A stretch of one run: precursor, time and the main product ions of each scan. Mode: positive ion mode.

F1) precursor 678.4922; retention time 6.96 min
115.111 26
117.093 46
145.016 28
177.109 29
213.103 28
232.040 26
265.169 27
283.256 44
284.265 27
310.277 40
337.104 52
338.112 38
358.188 34
365.135 100
366.134 42
471.315 33
563.356 27
666.422 27
672.949 47
673.469 29
676.405 34
676.923 29

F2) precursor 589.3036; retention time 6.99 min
133.085 6
142.937 4
150.141 4
198.135 4
239.086 7
261.121 4
276.155 4
283.169 4
309.288 5
334.234 4
337.124 4
345.225 4
349.185 4
353.302 4
377.263 5
441.372 4
443.291 4
485.348 4
539.270 4
551.369 5
587.389 4
589.298 100

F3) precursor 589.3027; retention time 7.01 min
102.069 8
144.079 6
184.139 7
254.145 6
298.171 6
303.693 7
309.288 7
311.296 7
317.172 7
327.199 9
334.206 7
371.211 7
432.268 6
469.355 17
485.339 7
509.402 16
510.426 7
535.302 6
559.733 6
586.673 7
587.388 8
589.298 100

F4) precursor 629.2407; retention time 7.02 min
105.031 11
117.054 6
155.100 7
188.109 6
195.057 7
206.989 6
239.129 7
283.147 6
283.264 11
287.080 6
291.274 7
297.280 6
309.119 7
309.280 9
330.220 6
362.722 7
410.114 6
513.369 10
601.672 8
622.936 12
627.314 9
629.235 100

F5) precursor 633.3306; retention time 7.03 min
131.068 3
133.084 8
142.938 3
177.113 8
200.130 3
239.086 4
243.119 3
254.138 4
283.263 6
327.759 3
367.188 3
513.373 5
514.380 4
622.935 7
623.422 5
623.948 4
625.414 3
629.456 3
630.234 3
631.235 8
631.453 10
633.325 100

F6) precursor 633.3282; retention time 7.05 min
102.063 9
133.084 22
166.089 11
177.110 12
195.053 10
232.125 11
239.086 24
283.187 9
283.263 9
287.177 10
309.185 9
311.294 9
371.228 11
513.379 17
553.425 14
622.929 17
623.436 21
625.416 9
626.413 10
630.236 17
631.456 17
633.325 100

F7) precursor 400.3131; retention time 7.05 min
149.132 6
173.075 7
199.068 7
224.129 6
227.181 7
242.194 7
251.206 7
332.185 6
380.312 5
385.301 7
398.267 6
398.323 7
400.312 100

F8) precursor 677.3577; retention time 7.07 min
177.110 4
183.120 2
239.088 6
271.169 3
280.181 2
283.109 4
283.261 4
287.155 3
315.280 2
337.103 10
365.135 11
366.144 7
513.387 3
556.235 3
557.404 10
558.410 5
559.413 5
597.401 3
597.456 4
598.455 3
675.461 10
677.352 100

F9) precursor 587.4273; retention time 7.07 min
107.965 8
133.085 17
134.088 8
148.041 9
153.086 11
177.108 10
207.032 9
329.209 11
365.134 8
377.220 9
415.260 8
425.307 9
427.310 8
539.390 11
541.859 9
571.887 10
578.907 26
579.412 26
581.389 9
584.681 9
585.412 9
587.424 100

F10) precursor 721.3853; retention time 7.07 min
123.077 5
131.068 5
142.934 7
177.113 5
223.141 5
309.190 6
311.292 8
323.853 5
331.157 5
342.195 5
345.214 5
378.273 6
416.273 6
568.820 5
601.427 26
602.431 6
603.440 7
617.424 6
620.446 5
671.930 6
719.451 9
721.377 100

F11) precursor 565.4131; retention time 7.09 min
102.065 7
124.083 7
133.089 12
158.959 6
188.107 7
285.279 7
344.723 7
376.223 6
377.207 9
409.116 6
492.517 7
511.052 7
517.357 9
530.314 7
549.372 9
556.892 35
557.391 22
557.906 11
558.404 12
559.366 16
563.897 7
565.409 100

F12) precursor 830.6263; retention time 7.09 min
97.063 7
115.066 7
119.050 7
157.121 24
175.132 13
215.160 11
233.168 12
269.244 7
312.293 10
331.256 7
344.885 8
481.264 7
518.001 8
650.946 8
707.492 8
747.565 7
751.526 10
752.509 8
786.911 10
813.562 9
821.487 8
830.620 100

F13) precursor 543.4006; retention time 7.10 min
133.083 5
150.063 3
202.120 3
221.134 3
285.269 3
415.802 3
421.228 4
492.366 4
492.871 4
493.365 4
494.832 3
506.387 3
534.883 21
535.385 15
535.894 7
536.393 3
537.360 12
538.376 4
540.391 4
540.444 3
541.409 3
543.395 100

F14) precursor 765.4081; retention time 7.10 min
175.072 8
227.166 8
227.195 8
261.106 10
302.796 11
311.289 13
353.223 10
397.192 17
423.213 10
427.213 15
542.293 11
573.390 9
645.461 25
647.466 11
663.470 10
664.464 19
665.466 16
666.462 9
685.519 14
686.546 9
762.457 10
765.401 100

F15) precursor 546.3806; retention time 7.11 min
133.083 14
177.112 13
199.121 24
295.687 21
329.310 16
377.218 15
436.781 17
439.240 18
495.334 20
496.340 14
512.877 17
529.388 13
534.878 60
535.385 38
535.888 18
537.364 21
538.358 19
540.905 14
543.398 100
543.897 100
544.393 46
546.374 80

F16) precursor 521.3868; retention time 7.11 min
97.101 7
102.065 6
133.083 18
151.085 7
191.178 8
221.139 14
227.162 9
377.222 9
413.899 6
414.766 9
417.234 11
470.850 14
472.828 16
501.309 9
504.347 7
512.870 53
513.371 45
513.876 14
514.373 8
515.348 17
515.849 12
521.381 100

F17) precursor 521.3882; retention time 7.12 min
102.065 3
124.080 4
133.085 9
177.116 5
232.128 3
285.275 3
305.737 3
349.884 3
406.247 3
414.751 5
439.167 6
475.304 7
475.810 5
512.869 44
513.370 30
513.877 8
514.371 6
515.346 14
515.850 12
516.357 5
519.321 3
521.383 100

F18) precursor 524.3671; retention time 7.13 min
101.059 11
133.084 19
164.988 17
393.800 17
414.759 17
417.243 12
472.824 26
475.299 15
495.383 14
505.373 14
509.385 13
512.867 58
513.370 47
513.870 15
515.344 32
515.850 17
516.349 12
521.208 11
521.384 58
521.880 100
522.387 29
524.363 78

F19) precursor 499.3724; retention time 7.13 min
131.070 12
133.084 14
155.105 10
177.115 16
221.134 15
295.691 10
298.166 11
359.239 10
392.740 11
395.223 9
421.187 17
439.202 10
450.816 17
490.857 100
491.353 50
491.854 33
493.334 32
493.838 24
494.332 15
497.362 10
497.430 11
499.371 96

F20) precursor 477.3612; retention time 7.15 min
124.082 7
133.083 12
173.128 6
199.126 7
254.135 10
285.280 9
286.199 7
308.219 7
328.254 6
329.310 9
362.226 10
370.731 13
421.196 9
424.815 7
439.160 7
468.844 100
469.345 43
469.849 13
470.847 11
471.324 36
471.821 11
477.356 86

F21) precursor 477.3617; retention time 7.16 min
133.084 15
221.134 5
254.139 8
285.280 5
286.276 4
318.203 5
329.305 5
362.218 5
370.735 9
373.208 10
373.718 7
374.254 5
393.794 4
460.330 4
460.828 5
468.845 100
469.347 65
469.847 20
471.322 40
471.823 20
472.328 6
477.356 60

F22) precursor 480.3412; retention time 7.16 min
133.083 15
167.064 10
177.111 23
221.139 11
232.129 13
265.165 11
329.299 10
370.735 28
371.234 22
373.211 12
397.203 10
468.844 88
469.346 44
469.843 38
470.347 12
471.319 100
471.823 40
472.328 23
477.356 54
477.862 49
478.363 12
480.335 69

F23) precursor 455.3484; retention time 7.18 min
133.085 12
177.112 8
188.097 8
221.140 13
232.125 13
254.138 9
285.273 7
329.301 7
340.209 21
340.707 11
348.721 15
351.203 15
351.700 8
438.312 15
446.833 100
447.330 50
447.831 22
449.308 70
449.813 33
450.311 8
453.307 7
455.344 59

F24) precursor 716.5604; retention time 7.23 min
115.110 63
117.087 49
135.081 21
173.152 100
174.157 32
175.131 27
177.111 42
231.195 61
232.199 22
233.178 28
240.150 21
243.120 22
283.265 32
285.278 26
286.287 24
289.234 35
291.215 22
311.289 73
699.530 84
700.526 78
713.430 34
714.525 29

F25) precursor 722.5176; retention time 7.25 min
114.066 3
133.087 5
195.122 3
223.135 4
231.193 4
253.189 4
267.173 3
283.261 7
285.282 3
286.281 3
311.293 9
501.082 3
647.289 4
659.082 3
701.520 4
718.559 15
719.556 6
720.367 3
720.542 5
720.711 4
720.976 7
722.509 100

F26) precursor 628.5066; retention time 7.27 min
133.085 23
134.090 4
177.112 12
221.137 8
283.261 48
284.265 12
309.194 5
311.287 8
327.192 5
329.304 9
415.254 12
416.273 4
437.293 4
611.475 42
612.471 21
613.487 6
619.917 7
620.413 6
622.386 8
622.891 5
623.407 4
628.499 100

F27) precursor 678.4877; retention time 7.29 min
163.076 9
179.118 9
205.005 9
215.157 8
283.261 35
311.290 41
312.298 25
337.108 12
357.207 8
363.916 9
365.133 33
417.186 11
426.948 8
580.339 9
605.365 8
668.935 9
671.061 10
674.507 15
674.949 12
675.515 16
676.935 15
678.484 100

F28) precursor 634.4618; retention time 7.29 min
102.066 4
111.071 5
124.081 5
146.093 4
168.106 4
232.137 4
269.140 5
283.262 15
284.260 10
300.855 4
311.293 12
314.243 4
318.207 5
379.221 4
448.805 4
554.164 5
615.035 4
630.497 6
631.422 10
631.518 10
631.923 8
634.457 100

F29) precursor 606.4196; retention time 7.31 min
122.067 10
129.050 16
233.138 11
239.150 18
283.260 100
284.270 34
307.258 14
309.192 10
311.298 14
361.961 11
380.194 10
435.214 11
436.308 12
481.262 15
535.992 12
595.364 11
597.894 20
598.041 11
598.406 14
599.932 12
603.396 16
604.069 13

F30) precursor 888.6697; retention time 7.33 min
139.074 5
157.115 5
158.131 5
175.133 5
221.132 6
273.213 8
276.043 5
297.990 5
319.193 6
347.241 6
613.345 5
659.169 7
710.778 6
763.442 5
830.001 5
856.791 7
871.623 7
880.551 6
885.513 6
885.583 5
886.608 7
888.663 100

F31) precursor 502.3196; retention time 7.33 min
105.032 24
112.085 27
116.962 22
121.039 25
135.971 25
141.112 100
141.992 24
142.122 27
143.029 30
177.112 24
221.132 24
230.085 26
231.117 22
243.974 22
283.249 40
303.195 22
315.182 22
327.800 23
361.262 25
363.101 23
371.284 23
460.339 25

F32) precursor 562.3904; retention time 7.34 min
95.089 5
133.083 8
155.074 5
175.134 9
281.240 6
283.262 71
284.264 13
312.305 5
316.196 6
319.250 5
337.098 5
553.871 11
554.370 32
554.872 7
555.312 5
556.352 20
556.858 7
557.351 7
559.372 6
559.419 6
559.762 5
562.386 100

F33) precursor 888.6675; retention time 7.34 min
99.088 6
115.074 7
157.120 12
158.123 7
215.163 7
233.168 5
239.160 5
273.206 8
291.217 4
311.290 11
331.171 5
332.225 5
557.417 5
566.845 5
568.711 4
851.592 6
852.589 5
861.074 5
872.631 6
886.477 5
886.611 6
888.665 100

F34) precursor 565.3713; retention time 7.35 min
117.084 9
175.141 9
199.127 9
233.177 10
245.140 9
251.129 10
283.261 100
284.267 51
306.736 9
315.680 9
350.889 9
479.404 9
532.817 10
553.877 10
556.348 30
556.842 9
557.859 11
562.390 39
562.796 9
562.888 35
563.381 19
565.366 33

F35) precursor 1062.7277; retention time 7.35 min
111.046 6
129.056 6
142.939 6
155.078 6
193.119 6
283.260 95
283.308 7
284.265 27
308.172 7
367.181 6
458.873 6
515.267 10
517.251 6
685.996 7
800.978 6
813.944 6
913.461 6
983.572 6
1024.645 6
1045.684 6
1046.708 11
1062.716 100

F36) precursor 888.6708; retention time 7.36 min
157.121 19
169.064 7
215.164 15
216.161 7
221.141 5
274.941 5
283.187 5
381.218 5
400.894 5
415.236 5
489.262 5
515.267 14
517.260 6
848.350 5
851.564 7
852.566 5
871.632 5
872.647 5
877.993 5
884.065 5
885.069 9
888.662 100

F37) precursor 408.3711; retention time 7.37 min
113.130 9
133.082 6
141.166 8
151.088 9
177.111 16
178.116 8
195.121 95
199.209 9
251.039 8
257.239 12
285.279 8
286.278 9
301.214 10
311.160 8
329.310 8
347.319 8
363.302 9
391.340 100
392.347 30

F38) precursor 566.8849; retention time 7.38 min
122.062 7
133.085 12
175.133 6
190.113 6
191.118 6
221.138 8
283.262 100
284.265 32
285.268 11
429.297 6
555.886 24
556.385 9
557.397 8
557.895 6
558.371 8
558.875 8
561.406 7
561.922 6
564.260 8
564.402 65
564.901 37
566.879 52

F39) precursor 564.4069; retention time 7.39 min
117.050 6
117.092 6
133.086 5
175.137 6
215.130 5
233.172 5
243.145 5
276.155 5
283.180 5
283.263 100
284.265 20
427.153 5
434.768 5
446.323 6
509.236 6
555.888 12
556.390 9
558.356 6
558.876 11
561.408 6
562.372 7
564.404 43

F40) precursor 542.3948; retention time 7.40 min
131.067 5
133.085 7
155.090 4
171.117 4
177.114 5
274.169 4
283.262 100
284.266 10
315.849 4
329.310 4
378.795 5
476.851 5
528.296 5
529.316 5
533.876 18
534.380 19
534.880 6
536.347 13
536.851 10
540.400 4
540.442 5
542.388 62

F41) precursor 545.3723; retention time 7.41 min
99.114 8
133.084 14
177.109 8
233.147 8
257.243 9
283.261 100
284.264 22
398.195 10
411.766 10
437.775 9
525.704 8
533.863 18
534.376 17
534.875 11
535.343 8
536.864 20
539.350 9
542.394 21
542.438 15
542.885 39
543.390 33
545.367 42

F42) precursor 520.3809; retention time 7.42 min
124.076 6
131.071 5
133.086 9
141.112 6
161.067 5
239.240 5
243.147 5
252.162 5
283.261 100
284.108 7
284.265 33
285.268 8
395.232 8
399.172 5
481.264 8
510.005 5
511.863 34
512.365 32
512.871 17
514.339 16
514.845 12
520.378 50

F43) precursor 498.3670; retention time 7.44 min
117.095 6
217.095 5
219.212 5
283.221 5
283.261 100
284.263 21
317.694 6
339.717 6
351.246 5
385.207 5
415.332 7
479.395 9
489.850 31
490.355 22
490.846 12
492.226 5
492.322 30
493.335 10
495.329 6
496.355 6
496.407 6
498.361 48

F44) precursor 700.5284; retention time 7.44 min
105.035 8
133.084 10
146.091 10
150.129 8
173.150 20
178.089 9
199.175 9
221.130 9
227.197 10
231.199 14
289.239 9
311.292 20
312.301 12
313.300 9
329.195 11
474.199 9
559.273 10
560.284 11
598.871 11
681.464 9
698.471 11
700.520 100

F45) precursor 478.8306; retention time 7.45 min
95.086 8
133.083 7
177.113 7
224.176 6
227.106 6
232.126 7
254.140 7
283.262 100
284.265 37
295.691 7
298.674 6
372.192 6
467.836 23
468.339 15
470.313 56
470.818 36
471.315 10
471.380 6
476.353 23
476.857 18
477.212 6
478.824 63

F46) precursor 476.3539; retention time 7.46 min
99.045 6
135.116 6
149.125 6
254.149 7
283.261 100
284.265 25
291.226 7
293.214 6
313.283 6
329.235 6
342.188 7
371.226 6
397.256 6
435.200 7
453.209 6
459.333 7
467.840 34
468.332 12
468.843 6
470.319 43
470.815 22
476.348 12

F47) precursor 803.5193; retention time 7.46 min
133.088 6
215.145 8
283.268 11
285.270 11
311.296 12
345.920 6
353.194 8
377.207 6
396.250 8
438.245 7
481.290 6
497.351 6
547.286 11
633.448 6
777.420 6
782.532 6
797.535 10
798.022 9
799.561 6
800.572 13
801.532 9
803.510 100

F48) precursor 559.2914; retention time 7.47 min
133.086 5
151.147 6
177.106 6
224.087 7
230.112 7
235.197 6
258.132 6
289.238 6
311.170 5
366.233 6
395.313 6
440.312 6
455.333 9
471.254 6
479.392 9
480.431 10
481.308 7
481.432 12
534.897 5
547.836 6
548.352 6
559.287 100

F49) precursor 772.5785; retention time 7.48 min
115.111 42
117.090 22
137.062 7
157.120 9
159.138 7
173.152 100
174.156 27
175.134 19
175.159 8
176.132 8
199.096 6
231.194 52
232.197 9
233.171 11
289.236 12
291.215 13
307.247 9
311.297 8
347.278 14
368.237 7
501.069 7
772.586 7

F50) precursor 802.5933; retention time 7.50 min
103.033 5
109.098 5
111.044 5
133.085 15
133.104 5
177.114 5
182.110 5
269.231 5
283.261 100
284.270 19
311.288 8
328.204 5
371.219 5
453.332 5
485.294 6
491.309 5
785.566 14
786.562 9
798.543 6
800.438 5
800.561 9
802.587 82

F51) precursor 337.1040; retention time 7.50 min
116.977 6
133.086 10
149.024 7
151.098 7
219.206 7
335.248 6
337.102 100

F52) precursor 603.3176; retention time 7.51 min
133.085 4
142.942 4
151.024 4
177.110 7
199.122 4
212.975 4
215.084 4
239.081 5
239.153 6
251.157 4
287.149 4
310.278 4
311.300 4
324.257 4
329.292 4
370.813 4
384.002 4
483.364 6
500.357 6
518.303 4
524.451 8
603.312 100

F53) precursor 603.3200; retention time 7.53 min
117.089 4
131.002 3
132.008 3
134.085 4
139.076 4
142.935 6
153.062 3
175.129 3
193.045 3
239.083 7
261.105 4
345.228 3
351.008 4
366.130 5
415.260 4
455.327 4
483.368 11
523.418 7
524.441 9
525.443 5
600.473 5
603.313 100

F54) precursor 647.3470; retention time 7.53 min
116.970 7
133.087 8
142.938 13
159.082 7
164.119 5
183.083 6
193.061 6
205.156 7
241.168 6
267.271 5
298.195 6
309.128 8
336.854 7
337.104 10
347.264 6
377.199 6
387.200 7
524.453 7
527.388 15
528.386 9
567.376 7
647.340 100

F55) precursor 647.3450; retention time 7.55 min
133.085 2
142.938 3
168.104 2
177.108 3
195.057 2
210.107 2
239.086 5
265.096 4
265.156 2
337.103 6
371.223 2
470.323 2
483.380 2
515.362 3
527.391 13
528.394 4
529.398 2
543.376 3
567.385 4
567.449 2
568.487 3
647.340 100

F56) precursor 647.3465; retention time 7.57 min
117.093 2
133.084 3
142.938 4
177.109 4
193.111 2
221.073 2
239.087 3
265.104 2
285.273 2
309.189 2
320.239 2
330.307 2
337.104 3
356.719 2
371.223 4
527.390 8
528.394 3
529.394 2
567.443 7
568.385 2
568.469 2
647.341 100

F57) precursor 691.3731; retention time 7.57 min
237.070 3
239.085 4
243.122 4
250.224 3
264.244 4
283.109 3
311.292 3
341.192 3
391.278 4
483.319 3
568.849 4
571.422 21
572.421 11
573.435 3
585.153 3
589.425 3
590.423 4
591.432 5
611.471 3
681.490 3
688.537 3
691.367 100

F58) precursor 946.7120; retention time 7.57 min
115.075 6
157.122 23
159.137 7
173.149 8
215.162 10
224.090 6
266.183 6
273.206 15
309.275 9
331.255 6
417.219 6
501.372 7
505.382 8
647.328 6
719.491 5
849.595 5
929.704 5
930.671 11
940.607 5
944.001 6
944.689 11
946.708 100

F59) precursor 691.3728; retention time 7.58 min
133.086 2
142.941 2
239.088 2
243.119 2
283.106 3
347.250 2
353.162 2
357.335 2
483.366 3
527.385 2
571.416 13
572.422 8
573.418 2
590.433 4
591.439 3
611.486 3
680.987 2
683.961 2
684.458 2
687.540 2
689.489 7
691.368 100

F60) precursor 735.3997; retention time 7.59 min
115.111 4
117.091 8
142.939 3
173.148 3
175.129 4
203.162 2
235.060 3
237.068 2
283.114 3
287.145 4
349.248 3
615.445 27
616.447 12
617.441 4
618.447 3
631.436 3
633.447 4
634.449 6
635.462 3
655.438 3
731.566 3
735.392 100

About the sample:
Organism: Homo sapiens
Acquired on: maXis
Preparation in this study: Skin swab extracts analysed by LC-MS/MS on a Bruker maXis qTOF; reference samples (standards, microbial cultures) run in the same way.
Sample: material: skin swab
Dataset: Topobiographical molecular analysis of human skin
